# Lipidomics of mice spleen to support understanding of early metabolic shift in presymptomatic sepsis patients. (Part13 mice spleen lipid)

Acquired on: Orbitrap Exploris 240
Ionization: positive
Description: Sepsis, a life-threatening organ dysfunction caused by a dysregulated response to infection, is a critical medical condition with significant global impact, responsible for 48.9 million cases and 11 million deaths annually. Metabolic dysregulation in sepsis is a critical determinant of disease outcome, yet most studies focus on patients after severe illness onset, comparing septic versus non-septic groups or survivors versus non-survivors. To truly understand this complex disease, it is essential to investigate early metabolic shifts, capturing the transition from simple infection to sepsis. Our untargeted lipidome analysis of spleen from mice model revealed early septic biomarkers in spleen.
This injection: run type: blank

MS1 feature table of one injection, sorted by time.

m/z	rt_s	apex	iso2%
279.159	62	5.5e4	-
274.975	64	4.9e4	-
225.043	64	2.1e5	-
224.062	64	1.7e5	-
300.062	64	1.5e5	-
225.060	64	1.2e5	-
301.058	64	8.8e4	-
227.022	64	7.2e4	-
282.051	64	5.6e4	-
248.059	64	5.4e4	-
316.321	66	1.1e5	-
288.253	66	5.7e4	-
834.220	67	6.2e4	-
344.875	67	6.0e4	-
300.290	68	1.1e5	-
482.324	69	1.1e5	-
427.353	70	5.2e4	-
286.274	71	5.3e4	-
539.126	72	5.4e4	-
332.316	73	8.1e4	-
326.378	73	5.8e4	-
521.118	74	1.4e5	38
584.186	74	1.1e5	33
556.155	75	5.4e4	-
284.331	78	1.8e5	-
272.258	78	1.2e5	-
297.242	78	9.5e4	-
330.337	78	5.2e4	-
632.154	78	5.9e4	-
314.269	78	5.1e4	-
341.305	78	4.9e4	-
207.174	79	1.1e5	-
329.280	80	8.0e4	-
652.415	80	7.7e4	-
298.347	80	6.1e4	-
496.340	81	1.1e5	-
580.361	81	9.8e4	-
299.258	81	6.9e4	-
255.944	83	1.3e5	-
251.047	83	9.1e4	-
